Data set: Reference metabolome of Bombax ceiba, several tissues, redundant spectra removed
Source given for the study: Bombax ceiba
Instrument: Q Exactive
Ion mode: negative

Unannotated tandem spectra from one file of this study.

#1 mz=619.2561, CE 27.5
401.140: 26 / 415.158: 35 / 416.164: 167 /
417.168: 21 / 429.176: 20 / 430.180: 35 /
431.187: 21 / 444.160: 20 / 459.183: 999 /
460.187: 175 / 473.198: 156 / 474.207: 71 /
518.196: 459 / 519.198: 74 / 532.213: 71 /
533.219: 868 / 534.222: 158 / 587.226: 73 /
619.256: 663

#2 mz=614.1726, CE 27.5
61.987: 999 / 243.066: 66 / 306.077: 46 /
551.179: 22

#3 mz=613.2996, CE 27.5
59.012: 336 / 61.987: 601 / 71.012: 329 /
71.889: 86 / 75.008: 101 / 78.958: 90 /
89.023: 108 / 96.959: 150 / 101.023: 135 /
109.029: 98 / 128.034: 214 / 143.045: 128 /
144.048: 94 / 145.087: 128 / 165.055: 108 /
171.102: 164 / 193.050: 121 / 195.063: 97 /
209.117: 172 / 211.132: 97 / 225.149: 84 /
232.290: 96 / 243.162: 109 / 253.093: 487 /
272.089: 132 / 283.024: 111 / 306.078: 199 /
307.080: 132 / 341.233: 999 / 342.236: 146 /
403.140: 331 / 577.322: 206 / 613.299: 507

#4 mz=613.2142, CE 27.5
61.987: 40 / 69.033: 22 / 71.013: 24 /
85.028: 27 / 108.021: 500 / 109.029: 80 /
152.011: 999 / 153.017: 48 / 163.039: 44 /
183.102: 20 / 429.104: 129 / 447.115: 53 /
613.214: 811

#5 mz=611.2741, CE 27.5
59.013: 14 / 61.987: 53 / 71.013: 69 /
73.028: 16 / 78.985: 44 / 79.956: 100 /
80.964: 587 / 85.028: 22 / 87.007: 25 /
94.980: 143 / 97.028: 18 / 101.023: 26 /
106.980: 26 / 122.975: 47 / 125.024: 28 /
134.975: 37 / 136.990: 15 / 148.991: 52 /
152.985: 67 / 164.985: 113 / 182.996: 21 /
206.997: 30 / 225.007: 164 / 243.018: 14 /
299.043: 28 / 611.274: 999

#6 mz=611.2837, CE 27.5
59.012: 31 / 61.987: 101 / 71.012: 19 /
78.958: 521 / 80.916: 98 / 80.964: 14 /
95.049: 29 / 96.968: 105 / 101.023: 13 /
113.096: 18 / 143.045: 15 / 152.995: 597 /
171.005: 16 / 179.143: 12 / 195.138: 199 /
196.143: 13 / 223.001: 61 / 241.012: 217 /
253.093: 70 / 259.021: 18 / 272.089: 14 /
275.065: 39 / 277.218: 138 / 278.113: 36 /
293.180: 12 / 293.212: 167 / 294.215: 16 /
295.228: 497 / 296.231: 38 / 315.049: 93 /
315.194: 26 / 375.215: 26 / 611.283: 999

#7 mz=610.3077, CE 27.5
61.987: 999 / 80.964: 21

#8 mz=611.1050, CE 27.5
135.044: 659 / 136.047: 32 / 151.003: 20 /
207.029: 158 / 227.034: 42 / 255.030: 78 /
256.033: 21 / 271.025: 57 / 272.028: 44 /
273.030: 35 / 283.025: 999 / 284.028: 90 /
300.027: 76 / 301.032: 92 / 302.034: 82 /
303.040: 25 / 403.067: 495 / 404.070: 58

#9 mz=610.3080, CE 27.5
61.987: 999 / 80.964: 39

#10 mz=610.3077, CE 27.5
61.987: 999

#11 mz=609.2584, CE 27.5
61.987: 999 / 71.013: 60 / 78.985: 48 /
79.956: 128 / 80.964: 541 / 87.007: 27 /
94.980: 133 / 97.028: 21 / 101.023: 23 /
106.980: 29 / 122.975: 50 / 125.023: 25 /
134.975: 41 / 148.991: 40 / 152.985: 57 /
164.985: 104 / 182.996: 21 / 206.996: 31 /
225.007: 140 / 299.045: 22 / 609.258: 951

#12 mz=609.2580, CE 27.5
59.012: 13 / 61.987: 20 / 71.013: 70 /
73.028: 17 / 78.958: 24 / 78.985: 58 /
79.956: 112 / 80.964: 612 / 85.028: 32 /
87.007: 32 / 94.980: 143 / 97.028: 13 /
101.023: 30 / 106.980: 27 / 122.975: 49 /
125.024: 27 / 134.975: 46 / 148.990: 45 /
152.985: 60 / 152.995: 32 / 164.985: 92 /
182.996: 21 / 206.997: 29 / 211.133: 23 /
225.007: 176 / 241.012: 15 / 243.018: 15 /
293.212: 33 / 299.044: 22 / 609.259: 999

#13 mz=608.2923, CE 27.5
61.987: 999 / 79.956: 21 / 80.964: 133 /
94.980: 35 / 164.985: 24 / 225.007: 40

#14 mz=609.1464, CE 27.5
59.012: 37 / 71.012: 64 / 73.028: 27 /
85.028: 43 / 89.023: 23 / 95.013: 20 /
99.008: 32 / 101.023: 46 / 108.021: 439 /
109.029: 139 / 113.024: 31 / 125.023: 44 /
133.029: 74 / 135.044: 178 / 151.039: 32 /
152.011: 999 / 153.017: 58 / 161.024: 98 /
161.045: 35 / 163.039: 61 / 167.034: 156 /
179.034: 66 / 197.045: 21 / 235.024: 30 /
345.061: 62 / 429.104: 31 / 447.114: 733 /
448.117: 74 / 497.178: 23 / 609.146: 835

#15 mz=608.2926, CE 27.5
61.987: 999 / 80.964: 79 / 94.980: 20 /
225.007: 24

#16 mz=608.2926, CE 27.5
61.987: 999

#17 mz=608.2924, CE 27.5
61.987: 999

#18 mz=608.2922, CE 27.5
61.987: 999

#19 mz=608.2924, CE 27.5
61.987: 999

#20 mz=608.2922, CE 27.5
61.987: 999 / 80.964: 38

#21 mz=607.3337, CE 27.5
59.012: 111 / 61.987: 705 / 71.013: 137 /
73.028: 34 / 78.985: 91 / 79.956: 220 /
80.964: 999 / 81.033: 22 / 85.028: 40 /
87.007: 46 / 89.023: 27 / 94.980: 226 /
97.028: 28 / 101.023: 62 / 106.980: 52 /
122.975: 89 / 125.023: 39 / 127.039: 28 /
134.975: 73 / 139.111: 27 / 148.990: 83 /
152.985: 104 / 161.044: 24 / 164.985: 168 /
171.102: 88 / 182.996: 34 / 193.123: 33 /
206.997: 61 / 211.133: 28 / 225.007: 269 /
243.019: 31 / 253.093: 174 / 293.212: 104 /
299.044: 46 / 311.223: 621 / 312.227: 64

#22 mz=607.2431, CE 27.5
59.013: 19 / 61.987: 125 / 63.961: 14 /
71.013: 81 / 73.028: 21 / 78.985: 49 /
79.956: 120 / 80.964: 668 / 85.028: 34 /
87.008: 29 / 94.980: 169 / 97.028: 18 /
101.023: 35 / 106.980: 32 / 122.975: 57 /
125.024: 34 / 134.975: 43 / 136.990: 17 /
148.990: 61 / 152.985: 83 / 164.985: 128 /
182.996: 24 / 206.996: 39 / 225.007: 218 /
243.017: 25 / 299.044: 37 / 607.243: 999

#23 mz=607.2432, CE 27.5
59.013: 23 / 61.987: 999 / 71.013: 53 /
78.985: 32 / 79.956: 102 / 80.964: 408 /
85.028: 22 / 87.008: 20 / 94.980: 91 /
101.023: 24 / 122.975: 23 / 134.975: 25 /
148.990: 40 / 152.985: 34 / 164.986: 73 /
225.007: 74 / 227.128: 34 / 311.223: 59 /
607.243: 606

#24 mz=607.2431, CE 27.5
59.013: 18 / 61.987: 247 / 71.013: 75 /
73.028: 22 / 78.985: 52 / 79.956: 143 /
80.964: 657 / 85.028: 27 / 87.008: 22 /
94.980: 154 / 97.028: 16 / 101.023: 25 /
106.980: 30 / 122.975: 52 / 125.023: 26 /
134.975: 47 / 148.990: 52 / 152.985: 67 /
164.985: 101 / 182.996: 18 / 206.996: 32 /
225.007: 157 / 227.128: 28 / 243.017: 17 /
253.092: 16 / 299.044: 25 / 311.223: 50 /
607.243: 999

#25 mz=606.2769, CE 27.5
61.987: 999

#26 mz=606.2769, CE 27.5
61.987: 999 / 310.211: 24

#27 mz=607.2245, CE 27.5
55.017: 54 / 57.033: 58 / 58.005: 37 /
59.013: 345 / 62.070: 39 / 71.012: 577 /
73.028: 228 / 83.013: 147 / 85.028: 230 /
87.007: 74 / 89.023: 122 / 97.029: 67 /
99.007: 72 / 101.023: 384 / 113.023: 214 /
125.023: 99 / 128.034: 42 / 143.044: 36 /
159.029: 73 / 161.045: 181 / 205.904: 41 /
226.986: 42 / 269.103: 315 / 306.076: 39 /
401.145: 51 / 415.161: 927 / 416.162: 119 /
445.073: 56 / 547.201: 999 / 548.211: 126

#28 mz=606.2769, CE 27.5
61.987: 999

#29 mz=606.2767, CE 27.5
61.987: 999

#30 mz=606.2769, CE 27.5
61.987: 999

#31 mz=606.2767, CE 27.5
61.987: 999

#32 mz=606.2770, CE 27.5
61.987: 999 / 80.964: 26

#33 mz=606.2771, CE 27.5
61.987: 999

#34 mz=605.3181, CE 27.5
59.013: 188 / 61.987: 999 / 71.012: 56 /
75.007: 91 / 83.013: 21 / 85.028: 21 /
89.023: 48 / 101.023: 59 / 113.023: 25 /
125.096: 30 / 161.045: 28 / 163.112: 29 /
165.127: 60 / 193.159: 34 / 209.118: 134 /
247.206: 63 / 253.093: 170 / 291.197: 424 /
292.201: 32 / 309.207: 550 / 310.212: 56

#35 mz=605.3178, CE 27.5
59.012: 268 / 71.012: 110 / 89.023: 103 /
97.028: 111 / 101.023: 77 / 113.023: 87 /
161.045: 83 / 165.127: 112 / 171.102: 129 /
227.128: 85 / 253.092: 507 / 291.197: 652 /
309.207: 999 / 310.210: 130 / 499.712: 50

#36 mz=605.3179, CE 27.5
59.012: 145 / 59.079: 33 / 61.987: 999 /
71.012: 93 / 72.992: 51 / 73.028: 41 /
80.964: 43 / 81.033: 37 / 101.023: 37 /
110.998: 32 / 119.078: 32 / 132.158: 37 /
171.102: 56 / 185.118: 64 / 199.133: 36 /
207.922: 33 / 211.133: 289 / 253.093: 181 /
257.238: 43 / 272.035: 46 / 291.197: 441 /
309.207: 69 / 430.792: 38 / 527.286: 55

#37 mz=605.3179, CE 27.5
57.033: 28 / 58.005: 38 / 59.013: 999 /
61.987: 98 / 71.013: 583 / 72.992: 91 /
73.028: 235 / 80.964: 35 / 83.012: 106 /
85.028: 199 / 87.008: 124 / 87.044: 27 /
89.023: 419 / 95.013: 35 / 96.959: 46 /
97.028: 29 / 99.008: 42 / 101.023: 651 /
103.039: 167 / 113.023: 161 / 115.039: 38 /
119.034: 198 / 125.023: 65 / 131.033: 81 /
143.034: 135 / 145.049: 60 / 159.102: 63 /
161.044: 55 / 163.060: 434 / 179.055: 62 /
205.071: 208 / 209.118: 64 / 399.238: 430 /
400.241: 52 / 545.297: 879 / 546.298: 160

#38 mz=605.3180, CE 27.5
59.012: 125 / 61.987: 999 / 71.012: 64 /
78.958: 24 / 89.023: 44 / 101.023: 48 /
102.045: 25 / 128.034: 34 / 209.116: 26 /
211.133: 34 / 227.243: 32 / 253.092: 69 /
291.197: 89 / 306.076: 30 / 309.207: 223 /
310.210: 33 / 545.296: 54

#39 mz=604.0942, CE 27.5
93.033: 36 / 137.023: 48 / 211.040: 28 /
227.034: 37 / 229.737: 20 / 254.023: 24 /
255.030: 92 / 259.025: 28 / 271.025: 29 /
273.041: 41 / 283.025: 999 / 284.027: 102 /
301.036: 93 / 313.036: 37 / 325.034: 40 /
331.045: 57 / 403.067: 243 / 404.069: 32 /
421.075: 33 / 541.099: 485 / 542.103: 85

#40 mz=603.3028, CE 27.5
59.013: 31 / 60.992: 21 / 87.008: 73 /
88.003: 75 / 88.987: 113 / 89.023: 999
